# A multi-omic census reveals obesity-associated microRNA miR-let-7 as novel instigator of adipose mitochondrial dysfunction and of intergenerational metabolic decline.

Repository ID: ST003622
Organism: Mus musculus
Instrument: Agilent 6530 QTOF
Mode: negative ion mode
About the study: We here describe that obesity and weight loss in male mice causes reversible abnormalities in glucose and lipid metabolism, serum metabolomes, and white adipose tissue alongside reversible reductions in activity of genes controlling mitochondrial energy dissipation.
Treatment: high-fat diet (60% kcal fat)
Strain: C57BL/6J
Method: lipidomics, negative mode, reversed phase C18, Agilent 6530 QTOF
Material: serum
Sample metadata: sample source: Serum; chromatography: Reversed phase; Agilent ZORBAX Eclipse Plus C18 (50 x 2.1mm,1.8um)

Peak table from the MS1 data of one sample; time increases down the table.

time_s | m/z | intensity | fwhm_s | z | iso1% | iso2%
52 | 989.576 | 3.4e3 | 4 | - | - | -
52 | 337.208 | 3.3e3 | 8 | - | - | -
52 | 989.090 | 2.7e3 | 3 | - | - | -
52 | 1186.149 | 2.5e3 | 5 | - | - | -
52 | 689.415 | 1.7e3 | 3 | - | - | -
52 | 1198.182 | 1.6e3 | 6 | - | - | -
52 | 1015.991 | 1.5e3 | 3 | - | - | -
52 | 1212.200 | 1.3e3 | 5 | - | - | -
53 | 1024.040 | 3.2e3 | 6 | 1 | 48 | -
53 | 1077.988 | 1.2e3 | 5 | - | - | -
53 | 1092.139 | 2.3e3 | 3 | - | - | -
53 | 183.140 | 1.8e3 | 5 | - | - | -
54 | 600.336 | 2.1e3 | 11 | - | - | -
54 | 1116.140 | 1.9e3 | 3 | - | - | -
54 | 570.337 | 1.8e3 | 2 | - | - | -
54 | 645.385 | 1.7e3 | 5 | - | - | -
54 | 469.284 | 1.5e3 | 4 | - | - | -
55 | 267.198 | 1.9e3 | 6 | - | - | -
55 | 376.102 | 1.4e3 | 4 | - | - | -
55 | 621.003 | 1.3e3 | 4 | - | - | -
55 | 689.176 | 2.9e3 | 8 | - | - | -
55 | 197.964 | 2.1e3 | 4 | - | - | -
55 | 349.192 | 1.1e3 | 4 | - | - | -
56 | 469.029 | 3.3e3 | 12 | - | - | -
56 | 116.974 | 3.1e3 | 17 | - | - | -
56 | 425.260 | 2.6e3 | 4 | - | - | -
56 | 545.016 | 2.5e3 | 14 | - | - | -
56 | 353.206 | 2.4e3 | 7 | - | - | -
56 | 293.054 | 2.0e3 | 7 | - | - | -
56 | 627.019 | 1.9e3 | 5 | - | - | -
56 | 401.135 | 1.8e3 | 6 | - | - | -
56 | 456.996 | 1.5e3 | 14 | - | - | -
56 | 689.403 | 1.5e3 | 4 | - | - | -
56 | 146.980 | 1.4e3 | 4 | - | - | -
56 | 359.002 | 1.3e3 | 5 | - | - | -
56 | 449.003 | 1.2e3 | 4 | - | - | -
56 | 461.253 | 1.2e3 | 5 | - | - | -
56 | 417.036 | 1.2e3 | 6 | - | - | -
56 | 347.150 | 1.2e3 | 3 | - | - | -
56 | 341.113 | 3.0e3 | 12 | - | - | -
